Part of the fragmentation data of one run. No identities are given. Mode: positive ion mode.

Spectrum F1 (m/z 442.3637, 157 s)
strong (>30%): 59.0636 442.3652
medium (5-30%): 88.1142 327.2893 407.2573
weak (<5%): 88.0772 89.1132 89.1210 99.0402 155.0044 297.2729 383.3044 384.3136 407.2696 407.3253 425.2633 425.3230 425.3579

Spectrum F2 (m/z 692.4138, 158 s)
strong (>30%): 577.5160 675.3831 692.4108
medium (5-30%): 119.0853 545.2530 563.2688
weak (<5%): 133.0634 184.0677 184.0760 259.1686 362.1938 485.2516 507.4033 577.4687 632.3956 642.4012 674.3967 675.3385

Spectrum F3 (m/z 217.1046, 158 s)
strong (>30%): 217.1055
medium (5-30%): 59.0631 98.9763 157.0118 158.0109 175.9815 180.9789 200.1248
weak (<5%): 54.9871 95.0904 97.0676 109.0756 115.9608 129.0542 155.0691 158.0457 200.0974 200.1383

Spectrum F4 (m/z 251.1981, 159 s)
strong (>30%): 149.0242 233.1098
medium (5-30%): 59.0506 81.0755 83.0871 112.9230 117.0931 121.0291 149.0606 149.1348 177.0425 177.0528 177.0605 205.0814 205.1210 233.1868 234.0881
weak (<5%): 102.1263

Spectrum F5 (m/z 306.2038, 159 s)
strong (>30%): 288.2031 306.2049
medium (5-30%): 88.1175 113.0588 119.0844 171.1347 211.0931 219.1798 227.1964 229.1082 235.2004 245.9793 260.2049 270.1930 271.1157 289.1627 289.2514 289.2752

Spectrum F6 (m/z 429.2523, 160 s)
strong (>30%): 295.1929 429.2513
medium (5-30%): 309.2120 369.2298
weak (<5%): 112.9882 191.0143 238.2198 244.0804 294.2598 309.1907 310.3204 313.2051 328.9340 339.2143 369.2818 383.3183

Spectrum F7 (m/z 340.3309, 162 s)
strong (>30%): 59.0633 340.3314
medium (5-30%): 305.2535
weak (<5%): 88.1135 102.0916 102.1292 207.1178 211.0960 257.1532 287.2775 305.2042 322.1947 322.2787 323.1482 323.1830 323.2060 323.2570 323.2909

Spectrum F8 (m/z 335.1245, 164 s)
strong (>30%): 335.1247
medium (5-30%): 256.9608
weak (<5%): 59.0622 84.0807 88.1099 88.1161 149.0284 205.9105 223.1013 233.0398 300.2227 317.0058 317.1629

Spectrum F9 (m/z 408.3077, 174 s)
strong (>30%): 221.1747 250.1776 266.1727 408.3081
medium (5-30%): 81.0201 94.0269 150.0885 164.1038 178.1194 192.1357 206.1506 220.1670 222.1832 248.1617 362.3029 406.2932
weak (<5%): 136.0726 249.1707

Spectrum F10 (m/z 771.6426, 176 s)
strong (>30%): 244.1900 771.6426
medium (5-30%): 131.0846 163.1471 173.1316 191.1427 209.1534 209.1762 226.1800 227.1877 228.1953 386.3268 402.3190 487.3747
weak (<5%): 149.1314 193.1581 208.1702 629.5063

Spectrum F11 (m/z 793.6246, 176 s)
strong (>30%): 408.3078 793.6272
medium (5-30%): 221.1747 250.1773 266.1725 362.3026 406.2923
weak (<5%): 206.1493 220.1658 222.1826 248.1623 249.1693

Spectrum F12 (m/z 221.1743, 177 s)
strong (>30%): 83.0014 161.0662 161.1016 221.1706
medium (5-30%): 100.9728 101.0074 121.0667 135.0851 137.0838 143.0566 160.9937 161.0349 162.1122 179.0804 203.0738 203.1076 203.1223 203.1492

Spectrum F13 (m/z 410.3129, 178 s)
strong (>30%): 251.1791 410.3145
medium (5-30%): 81.0191 151.0968 221.1740 222.1789 223.1820 250.1757 252.1820 266.1747 267.1778 268.1761 364.3088 408.3018
weak (<5%): 249.1622 363.3075 393.2846 393.3280

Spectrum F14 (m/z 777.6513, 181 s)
strong (>30%): 234.2030 392.3340 777.6486
medium (5-30%): 204.1934 205.2008 206.2089 233.1962 250.1974 346.3291 390.3187
weak (<5%): 149.0229 162.1480 190.1750 232.1876 318.3308 391.2830 391.3331 392.2831

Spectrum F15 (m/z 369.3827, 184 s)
strong (>30%): 324.3258 369.3839

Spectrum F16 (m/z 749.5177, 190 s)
strong (>30%): 689.4979 749.5152
medium (5-30%): 391.2131 465.2488 615.4640 629.4789
weak (<5%): 213.0052 367.2809 405.2325 405.2979 437.2554 711.5531

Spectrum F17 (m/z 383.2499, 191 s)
strong (>30%): 323.2232
medium (5-30%): 383.2520
weak (<5%): 59.0619 309.2062 322.1967 324.2263 325.2913 341.2345 366.3340

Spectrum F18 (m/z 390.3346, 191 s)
strong (>30%): 330.2430 390.3336
medium (5-30%): 129.0620 329.2444 355.2454 355.2867 373.3070
weak (<5%): 141.0870 263.2407 341.2866 349.0481 349.0586 355.1725 355.2177 373.1791 373.2214 373.2500

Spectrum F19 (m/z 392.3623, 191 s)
strong (>30%): 149.0228 150.0255 234.2022 351.3070
medium (5-30%): 59.0633 162.1458 167.0319 168.0361 190.1751 204.1906 205.2001 233.1960 250.1971 392.3637
weak (<5%): 206.2074 232.1860 262.2377 280.1602

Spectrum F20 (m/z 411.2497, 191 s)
strong (>30%): 329.2398 351.3066
medium (5-30%): 222.1817 251.1844 252.1898 353.3170
weak (<5%): 81.0162 223.1776 249.1722 250.1766 251.1712 253.1860 268.1793 323.3152 351.0074 351.3882 365.2971 394.2315

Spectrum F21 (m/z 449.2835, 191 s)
strong (>30%): 367.2803 389.2572 449.2875
medium (5-30%): 59.0634 104.9942 315.2255
weak (<5%): 137.0208 221.1761 250.1668 266.9957 267.9952 330.2325 405.2534 407.2690 431.3869 432.2808

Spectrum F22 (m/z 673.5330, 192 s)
strong (>30%): 329.2417 673.5302
medium (5-30%): 367.2780
weak (<5%): 389.2616 490.3981 613.4880 613.5116 656.5537

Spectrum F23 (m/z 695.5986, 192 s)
strong (>30%): 351.3060 695.6000
medium (5-30%): 580.5339
weak (<5%): 329.2409 350.2978 635.3260

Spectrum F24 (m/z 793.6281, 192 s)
strong (>30%): 221.1743 250.1770 408.3069 793.6238
medium (5-30%): 220.1659 266.1720 362.3018
weak (<5%): 81.0203 178.1196 192.1343 206.1485 222.1813 248.1609 249.1679 294.1672 334.3073 391.2808 776.6003

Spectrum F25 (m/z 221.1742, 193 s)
strong (>30%): 82.9986 101.0088 143.0537 203.0760
medium (5-30%): 100.9696 119.0858 123.0475 137.0882 161.0633 179.0783 186.0876 193.1598 203.1117

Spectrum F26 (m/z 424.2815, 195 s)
strong (>30%): 237.1493 424.2816
medium (5-30%): 222.1244 239.1466 266.1523 323.2275 407.3344
weak (<5%): 96.9924 133.0859 177.1091 180.0703 252.1427 265.1394 282.1520 310.1368 378.2697 383.2488 407.3855

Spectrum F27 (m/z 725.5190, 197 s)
strong (>30%): 725.5173
medium (5-30%): 351.0373 407.0987 609.2716 665.3378 717.0039
weak (<5%): 59.0634 89.0609 133.0867 177.1104 234.2014 250.1971 335.1247 339.2881 340.2885 341.3406 553.2075 723.2096

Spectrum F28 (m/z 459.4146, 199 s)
strong (>30%): 74.0984 459.4096
medium (5-30%): 59.0637 399.2552
weak (<5%): 69.0463 88.1141 182.9704 244.1836 272.2836 292.1109 339.0950 340.3283 385.2398 399.2942 400.2489 441.0806 441.3607 442.3665

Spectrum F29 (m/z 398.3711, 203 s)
strong (>30%): 59.0640 398.3686
medium (5-30%): 88.1118 286.1731 352.3487 381.2462 381.2876 381.3041 381.3347
weak (<5%): 60.0863 74.1044 102.1343 155.0285 163.1414 275.2757 317.3327 335.3287 345.3189

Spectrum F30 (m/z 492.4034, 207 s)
strong (>30%): 102.1281 363.1708 475.2991 492.4018
medium (5-30%): 251.0461 307.1091 419.2358
weak (<5%): 60.0826 88.1121 101.1082 149.0226 310.9051 340.9813 363.2074 370.0554 383.0588 391.2793 430.2649

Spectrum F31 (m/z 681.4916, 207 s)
strong (>30%): 681.4933
medium (5-30%): 608.3829 664.4258 664.4679 672.9799
weak (<5%): 89.0571 133.0875 177.1108 221.1388 291.1896 372.3437 496.2676 552.3270 577.7409 621.2393 621.3017 664.4412 664.5961

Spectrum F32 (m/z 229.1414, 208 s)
strong (>30%): 55.0577 59.0653 127.9540 136.1175 168.9803 176.1462
medium (5-30%): 54.9420 95.0862 95.9676 127.0861 128.9550 169.0916 187.1481 187.9919 211.1237 211.1425 212.1007 212.1651

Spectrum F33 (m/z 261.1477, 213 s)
strong (>30%): 98.9759
medium (5-30%): 99.9788 140.0020 141.0020 158.9966 159.0326 160.0024 160.0399 177.0459 200.0227 201.0238 201.0603 226.1673 226.1851
weak (<5%): 140.9586 200.0619 201.1854 226.1487

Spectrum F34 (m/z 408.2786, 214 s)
strong (>30%): 149.0226 391.2831
medium (5-30%): 167.0336 279.1588 348.2565 408.2796
weak (<5%): 57.0733 71.0879 113.1335 195.1165 221.1720 261.1471 373.3053 391.3295

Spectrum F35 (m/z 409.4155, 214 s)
strong (>30%): 100.1120 149.0235 150.0249 392.2863
medium (5-30%): 167.0323 168.0361 280.1611 349.2613 409.4151
weak (<5%): 71.0878 83.0879 113.1323 149.0486 261.1499 279.1677 348.2548 391.2921 391.3547

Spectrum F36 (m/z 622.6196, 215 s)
strong (>30%): 184.0696 311.3102 312.3241 313.3199 622.6147
medium (5-30%): 205.0905 293.2737 310.3101 381.3004
weak (<5%): 149.0146 149.0270 313.2745

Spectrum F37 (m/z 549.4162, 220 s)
strong (>30%): 549.4105
medium (5-30%): 89.0615 133.0866 317.1088 489.2517 540.8976 547.3317
weak (<5%): 57.0748 177.1113 221.1447 309.1971 341.3318 364.2805 377.1269 397.2499 406.2446 414.7649 513.1831

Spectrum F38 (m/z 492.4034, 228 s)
strong (>30%): 102.1283 363.1697 475.2924 492.4011
medium (5-30%): 251.0472 307.1065 419.2341
weak (<5%): 88.1121 100.1112 101.1091 149.0250 279.1478 325.2160 358.3106 383.0140 391.2851 411.1016 437.2801

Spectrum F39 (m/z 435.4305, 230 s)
strong (>30%): 100.1134 375.2729 435.4306
medium (5-30%): 59.0621 83.0911 291.1809 347.2014 348.3270 352.1972 352.2161 374.2875 382.3211 400.3296 417.3336 418.3527
weak (<5%): 88.1108 381.3145 400.3593

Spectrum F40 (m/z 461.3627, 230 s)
strong (>30%): 452.8481 461.3618
medium (5-30%): 89.0633 133.0838 177.1110 318.1948 443.3488 444.3323
weak (<5%): 87.0449 199.1227 221.1361 326.7068 341.3378 399.0895 401.2816 401.3373 415.2498 415.3515

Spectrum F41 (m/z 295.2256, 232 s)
strong (>30%): 161.0985 162.1003 175.1117 201.0431 204.1050 221.1209 222.1210 239.1192 239.1519 277.2046 278.1772 278.1878 278.2209
medium (5-30%): 149.1314 199.0357 212.1328 234.9623 277.2152

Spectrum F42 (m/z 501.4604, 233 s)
strong (>30%): 88.1131 441.3351 501.4661
medium (5-30%): 59.0636 111.0911 413.2585 441.3011 483.3566
weak (<5%): 88.0817 111.0982 347.9459 413.2779 457.3743 466.3997

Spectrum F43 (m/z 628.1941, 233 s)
strong (>30%): 355.0688 371.0998 628.1917
medium (5-30%): 223.0625 266.9981 281.0500 297.0818 341.0158 429.0892 445.1177 593.1514 611.1714
weak (<5%): 73.0495 207.0321 221.0835 241.0726 389.1074

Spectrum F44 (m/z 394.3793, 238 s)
strong (>30%): 59.0638 394.3779
medium (5-30%): 149.0215 150.0255 151.0287 195.1220 377.3233
weak (<5%): 88.1140 133.0882 152.0302 168.0348 227.2022 377.2128 377.2661 377.2834

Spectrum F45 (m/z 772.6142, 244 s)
strong (>30%): 754.5339 772.6047
medium (5-30%): 184.0716 755.5542
weak (<5%): 74.0975 99.1214 133.0832 177.1069 413.2658 414.2644 650.9350 657.5616 668.8423 755.5955

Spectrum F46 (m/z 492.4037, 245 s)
strong (>30%): 102.1278 475.2958 492.4032
medium (5-30%): 251.0449 307.1124 363.1695 419.2342
weak (<5%): 59.0638 60.0838 88.1118 100.1118 101.1116 149.0235 306.1529 325.2115 391.2862 409.2020 475.4203

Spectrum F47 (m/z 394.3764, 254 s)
strong (>30%): 59.0631 394.3773
medium (5-30%): 149.0226 150.0265 151.0262 152.0311 195.1212 377.3214
weak (<5%): 88.1146 89.0606 133.0863 169.0393 170.0433 282.1695 311.1628 352.2137 377.1931 377.2695

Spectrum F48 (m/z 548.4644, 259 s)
strong (>30%): 88.1128 548.4659
medium (5-30%): 360.3235 458.2893
weak (<5%): 181.0841 317.1104 344.3417 390.3365 475.3992 476.3013 476.3100 488.3001 489.2434 513.3864 518.3094

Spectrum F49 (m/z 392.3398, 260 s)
strong (>30%): 149.0227 150.0260
medium (5-30%): 167.0339 168.0351 280.1610 362.3297 392.3385
weak (<5%): 57.0726 71.0877 113.1326 114.1362 121.0287 261.1458 262.1509 279.1592

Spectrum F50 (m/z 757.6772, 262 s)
strong (>30%): 390.3326
medium (5-30%): 360.3236 757.6727
weak (<5%): 389.0850 420.3284 672.4580 684.4833

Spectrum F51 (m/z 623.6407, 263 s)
strong (>30%): 184.0735 312.3247
medium (5-30%): 185.0789 269.2058 286.2347 338.3354 606.5402 623.6385
weak (<5%): 251.1966 268.1913 286.1026 312.3540 334.2285 563.3427

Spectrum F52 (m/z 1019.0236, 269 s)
strong (>30%): 344.3493 681.6821
medium (5-30%): 1019.0172
weak (<5%): 343.3481 680.6866

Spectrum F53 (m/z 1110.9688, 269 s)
strong (>30%): 436.3083 773.6400 1110.9722
weak (<5%): 376.2858

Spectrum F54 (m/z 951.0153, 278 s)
strong (>30%): 366.1381 520.5067 657.2324 844.6096 862.6230 942.4940
medium (5-30%): 204.0854 264.2671 274.0902 292.1041 538.5206 569.2196 682.5603 731.2701 951.0088
weak (<5%): 454.1559 502.5020 796.9471

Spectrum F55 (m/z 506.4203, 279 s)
strong (>30%): 377.1878 433.2484 489.3102
medium (5-30%): 88.1130 265.0605 321.1252 506.4203
weak (<5%): 59.0632 447.3852

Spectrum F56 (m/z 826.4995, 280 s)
strong (>30%): 575.5016 826.5050
medium (5-30%): 184.0718 548.4731 549.4710 808.5840 809.4763
weak (<5%): 149.0196 391.2801 419.3185 489.3115 547.4707 667.5238 790.5401

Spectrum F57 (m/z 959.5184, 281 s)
strong (>30%): 366.1379 657.2317 844.6100 862.6172 942.4883
medium (5-30%): 204.0852 274.0911 292.1013 454.1540 502.5015 520.5073 569.2192 682.5631 731.2762 951.0050 959.5159
weak (<5%): 168.0620 796.9355

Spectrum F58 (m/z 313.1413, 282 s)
strong (>30%): 91.0556 149.0230 313.1443
medium (5-30%): 59.0650 167.0840 205.0865 212.0928 239.0694 278.2097 296.2306
weak (<5%): 57.0744 65.0407 88.1118 102.0901 121.0338 142.1215 211.0663 212.1267

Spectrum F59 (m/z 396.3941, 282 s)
strong (>30%): 59.0629 396.3910
medium (5-30%): 118.1202 336.3269 338.3410 361.2877 379.2852 379.2987
weak (<5%): 59.0857 88.1247 235.1019 295.2047 379.1816

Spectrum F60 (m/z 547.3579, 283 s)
strong (>30%): 447.3816 448.3863 547.3516
medium (5-30%): 100.1109 101.1094 413.2501 487.3508
weak (<5%): 59.0637 59.0762 88.1095 101.0709 123.1132 157.0794 430.3602 448.3491

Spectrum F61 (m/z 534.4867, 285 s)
strong (>30%): 88.1136 534.4858
medium (5-30%): 447.3816
weak (<5%): 397.0441

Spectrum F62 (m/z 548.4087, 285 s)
strong (>30%): 548.4049
medium (5-30%): 102.1286 376.3922 394.4046 447.3816 530.3944
weak (<5%): 101.1075 155.0088 414.2680 419.3393 448.3830 449.3913 474.3669 505.3525 513.4127

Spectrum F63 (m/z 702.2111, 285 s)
strong (>30%): 355.0685 371.1011 702.2090
medium (5-30%): 184.0728 223.0631 266.9995 281.0510 297.0813 341.0172 429.0873 445.1194 667.1741
weak (<5%): 147.0666 207.0346 315.0939 463.1243 519.1298 685.1805

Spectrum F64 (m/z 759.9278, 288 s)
strong (>30%): 264.2684 274.0916 292.1012 366.1375 520.5060 657.2315 682.5552 759.9242
medium (5-30%): 138.0538 167.0369 168.0641 186.0768 204.0847 454.1529 502.4994 538.5168 605.3724 614.3823

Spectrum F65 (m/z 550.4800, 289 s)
strong (>30%): 88.1130 550.4811
medium (5-30%): 132.1405 447.3793
weak (<5%): 59.0606 88.0818 165.0852 207.0373 210.1827 335.1192 487.3636 487.3886 490.2516 507.3880

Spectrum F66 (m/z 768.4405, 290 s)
strong (>30%): 274.0923 292.1020 366.1393 520.5077 657.2333 759.9252
medium (5-30%): 138.0537 168.0640 204.0852 264.2663 454.1523 502.4877 538.5144 614.3801 682.5631 750.9313 760.4329 768.4369

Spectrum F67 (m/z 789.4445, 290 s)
strong (>30%): 337.2721 338.2762 772.5173 780.9283
medium (5-30%): 311.2560 312.2612 316.1018 334.1101 335.2606 339.2871 340.2918 363.2886 364.2918 366.1368 520.5070 600.5130 699.2402 754.5065

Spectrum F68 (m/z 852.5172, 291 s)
strong (>30%): 575.4891 601.5162 835.5096
medium (5-30%): 184.0708 573.4905 574.4850 794.5187 794.5553 834.5978
weak (<5%): 391.2886 528.4885 573.5154 649.5181 667.5142 794.4878 834.5065 834.5643 834.6318

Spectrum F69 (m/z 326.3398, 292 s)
strong (>30%): 326.3414
medium (5-30%): 88.1144 309.2066 309.2266
weak (<5%): 88.1232 117.0969 131.0826 141.0109 165.0897 175.1328 181.1763 182.1627 209.1694 266.1510 273.1794 291.1982 309.0145 309.2506

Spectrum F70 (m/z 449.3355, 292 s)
strong (>30%): 59.0638 449.3356
weak (<5%): 139.0767 431.3794

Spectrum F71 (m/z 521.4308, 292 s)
strong (>30%): 521.4325
medium (5-30%): 59.0637
weak (<5%): 74.0982 88.1116 90.0672 102.1292 372.1043 445.3738 448.3664 448.3918 461.3911 504.3190

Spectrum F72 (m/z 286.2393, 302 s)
strong (>30%): 251.2005 269.2092 286.2386
medium (5-30%): 57.0733 59.0642 71.0893 88.1156 149.1302 155.1436 159.1143 205.1992 215.1769 223.2041 233.1916 233.2235 269.1764 269.2475 269.2870

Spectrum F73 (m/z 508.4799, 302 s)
strong (>30%): 118.1210 508.4830
medium (5-30%): 59.0640 88.1067 118.0870 420.3501 421.3484 421.3693
weak (<5%): 449.4048 450.4077

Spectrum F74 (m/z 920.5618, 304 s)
strong (>30%): 577.5178 903.5360
medium (5-30%): 643.5270 860.4835 920.5632
weak (<5%): 313.2772 339.2893 625.5208 678.5176 700.4565 858.4149 858.4679 860.4556 885.5340 903.6196

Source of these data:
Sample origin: Homo sapiens
Run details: genotype: scrambled shRNA control; strain: GSC 8-11; material: cultured cells
Dataset: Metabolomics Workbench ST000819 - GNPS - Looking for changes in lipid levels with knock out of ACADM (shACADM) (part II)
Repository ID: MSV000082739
